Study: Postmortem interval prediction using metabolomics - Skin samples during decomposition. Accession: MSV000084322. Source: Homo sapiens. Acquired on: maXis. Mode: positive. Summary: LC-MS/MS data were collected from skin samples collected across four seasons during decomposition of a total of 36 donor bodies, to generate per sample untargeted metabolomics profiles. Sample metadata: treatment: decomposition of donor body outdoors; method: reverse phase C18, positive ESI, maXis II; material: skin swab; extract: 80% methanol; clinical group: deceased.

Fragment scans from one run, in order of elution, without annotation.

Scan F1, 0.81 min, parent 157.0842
[110.1035,94] | [113.0607,148] | [141.0587,66] | [157.0821,999]

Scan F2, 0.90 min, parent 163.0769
[95.0552,300] | [99.0757,213] | [105.0146,400] | [105.0351,999] | [105.0656,187] | [145.0577,113] | [145.0767,273]

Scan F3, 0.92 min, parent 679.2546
[337.1027,503] | [338.1089,124] | [365.1348,999] | [366.0784,43] | [366.1431,284] | [367.1488,67]

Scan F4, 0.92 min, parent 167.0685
[105.0357,75] | [120.0937,101] | [121.0501,57] | [125.9909,97] | [143.9763,80] | [143.9922,75] | [162.0039,60] | [163.0267,63] | [167.0700,999]

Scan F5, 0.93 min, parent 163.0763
[105.0356,999] | [106.0393,265] | [143.0273,243] | [145.0836,454]

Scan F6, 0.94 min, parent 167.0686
[84.9566,116] | [101.0129,58] | [105.0368,224] | [121.0704,37] | [124.0725,91] | [125.9872,116] | [141.0898,87] | [145.0169,118] | [149.0584,98] | [161.9966,141] | [167.0702,999]

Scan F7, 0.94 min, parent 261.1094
[158.9781,24] | [172.0893,34] | [197.0567,59] | [203.0364,68] | [215.0444,57] | [216.0663,46] | [229.0359,56] | [233.0334,68] | [237.0748,42] | [241.0439,93] | [243.0435,80] | [243.1227,26] | [245.0564,136] | [245.2041,18] | [256.0916,72] | [261.1084,999]

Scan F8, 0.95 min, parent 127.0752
[99.0791,335] | [109.0558,173] | [127.0774,999]

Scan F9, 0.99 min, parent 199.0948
[85.0264,138] | [105.0339,122] | [141.0520,88] | [163.0709,125] | [199.0977,999]

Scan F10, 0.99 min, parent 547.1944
[233.0758,120] | [337.1046,999] | [338.1101,205] | [339.1027,58]

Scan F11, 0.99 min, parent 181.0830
[105.0295,173] | [123.0423,258] | [134.9667,51] | [135.1045,182] | [163.0782,108] | [177.9700,193] | [181.0827,999]

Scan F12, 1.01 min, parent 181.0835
[84.9612,99] | [95.0914,101] | [105.0203,127] | [141.9534,153] | [159.9472,129] | [159.9609,139] | [163.0790,80] | [177.9951,96] | [181.0817,999]

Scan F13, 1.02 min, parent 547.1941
[233.0791,194] | [337.1039,999] | [338.1074,255] | [339.1114,60] | [365.1454,50]

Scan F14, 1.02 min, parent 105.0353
[104.1118,122] | [105.0330,999] | [105.0669,146]

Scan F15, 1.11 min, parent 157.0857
[98.0713,193] | [111.0813,134] | [139.0826,70] | [157.0880,999]

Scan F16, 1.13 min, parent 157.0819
[92.0593,130] | [108.0898,133] | [139.0651,112] | [141.0498,44] | [157.0825,999]

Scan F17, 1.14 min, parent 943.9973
[95.0102,551] | [312.1652,930] | [318.9897,930] | [368.8350,482] | [391.0831,603] | [427.7854,310] | [435.0501,551] | [468.1194,189] | [525.9196,947] | [572.0252,413] | [598.7404,672] | [645.9603,293] | [650.8864,672] | [653.1998,310] | [719.3430,327] | [739.2488,620] | [741.2209,413] | [787.8789,999] | [813.0682,689]

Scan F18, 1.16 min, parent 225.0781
[149.0228,102] | [165.1206,45] | [191.0040,159] | [203.0017,119] | [214.0145,117] | [225.0744,999]

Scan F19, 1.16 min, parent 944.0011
[229.0504,999] | [309.3433,307] | [384.4723,240] | [404.9618,560] | [433.9639,520] | [453.9474,440] | [459.0823,506] | [527.9172,480] | [533.9315,679] | [567.7655,466] | [569.5633,333] | [619.2855,480] | [643.1237,187] | [677.9782,520] | [679.9877,879] | [713.2009,533] | [741.2314,573] | [772.7267,653] | [805.4109,293] | [814.9879,653] | [837.2747,226]

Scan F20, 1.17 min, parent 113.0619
[85.0682,256] | [113.0592,999]

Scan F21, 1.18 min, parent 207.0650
[105.0329,208] | [123.0857,96] | [136.9209,41] | [149.0945,178] | [189.0528,91] | [196.9916,117] | [207.0618,999]

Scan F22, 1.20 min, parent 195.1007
[105.0311,235] | [113.0618,107] | [120.0821,131] | [133.0748,184] | [141.0813,126] | [167.1487,82] | [170.9717,165] | [188.9613,136] | [191.0219,126] | [193.0348,116] | [195.1001,999]

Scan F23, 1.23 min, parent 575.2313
[177.0520,42] | [231.0672,50] | [233.0426,58] | [233.0776,168] | [259.1021,53] | [261.0788,42] | [261.1094,438] | [262.1125,69] | [263.0231,42] | [273.0263,51] | [311.1906,63] | [315.1342,62] | [337.0103,51] | [337.0463,74] | [337.1048,669] | [338.1091,65] | [339.0672,41] | [339.2193,67] | [364.9701,66] | [365.0470,72] | [365.0833,120] | [365.1317,999] | [366.0468,45] | [366.1391,233]

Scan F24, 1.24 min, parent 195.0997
[95.0183,52] | [149.0522,121] | [153.0341,75] | [176.0653,91] | [177.0706,61] | [195.0958,999]

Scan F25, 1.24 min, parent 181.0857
[90.9375,194] | [99.0402,298] | [109.1039,218] | [148.0505,185] | [157.9850,194] | [159.0603,85] | [163.1363,317] | [166.0274,52] | [181.0887,999]

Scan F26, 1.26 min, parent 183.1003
[101.0629,554] | [118.9245,293] | [119.0061,424] | [133.0884,705] | [136.9331,424] | [138.0872,565] | [139.0649,705] | [159.9699,999] | [167.0684,500] | [167.1103,315]

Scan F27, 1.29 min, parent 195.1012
[109.1075,175] | [145.0481,72] | [174.8908,64] | [195.0973,999]

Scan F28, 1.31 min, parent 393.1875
[125.1042,57] | [183.1082,130] | [211.1062,54] | [232.9826,60] | [233.0289,47] | [233.0809,999] | [234.0872,111] | [235.0944,53] | [253.0622,42] | [262.1087,43] | [328.1689,47] | [330.1866,60] | [347.1701,44] | [348.2075,58]

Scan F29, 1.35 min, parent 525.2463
[237.9866,43] | [247.0663,58] | [261.1049,57] | [263.0856,51] | [276.1242,46] | [337.1144,196] | [338.0953,68] | [359.1595,45] | [363.0918,41] | [365.0397,47] | [365.1327,999] | [366.1443,266] | [392.1350,42]

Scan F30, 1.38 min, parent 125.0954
[95.0752,75] | [107.0878,303] | [125.0978,999]

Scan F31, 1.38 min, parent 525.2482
[183.0998,54] | [203.0647,45] | [267.0605,51] | [337.1079,114] | [338.0686,42] | [365.0663,148] | [365.1377,999] | [366.1337,166] | [367.1263,62] | [367.1540,58] | [397.0558,43]

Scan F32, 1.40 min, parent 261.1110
[143.1151,60] | [170.1217,66] | [174.1012,65] | [180.0915,76] | [181.0318,32] | [182.0569,60] | [203.0189,90] | [215.0238,58] | [217.0879,48] | [219.0645,66] | [225.1022,67] | [237.1131,49] | [243.0339,45] | [261.1088,999]

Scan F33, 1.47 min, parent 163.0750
[105.0348,658] | [163.0731,999]

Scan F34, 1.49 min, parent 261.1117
[121.0611,145] | [135.0480,105] | [143.0950,91] | [143.1107,97] | [183.0675,64] | [196.1010,80] | [201.9365,85] | [203.0553,120] | [261.1137,999]

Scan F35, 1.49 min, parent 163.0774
[105.0336,189] | [105.1218,35] | [111.0821,98] | [163.0760,999]

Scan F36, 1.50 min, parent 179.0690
[106.0772,201] | [135.0828,168] | [150.0133,73] | [163.0878,247] | [179.0664,999]

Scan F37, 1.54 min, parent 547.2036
[233.0806,132] | [234.0828,45] | [337.1046,999] | [338.1115,166] | [339.1041,48]

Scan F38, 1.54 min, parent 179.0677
[163.1340,224] | [179.0698,999]

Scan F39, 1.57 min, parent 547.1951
[233.0735,129] | [337.1048,999] | [338.1111,280] | [339.1085,70]

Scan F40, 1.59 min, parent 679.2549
[337.1052,662] | [338.0894,52] | [338.1174,41] | [365.1386,999] | [366.1409,174] | [367.0967,48]
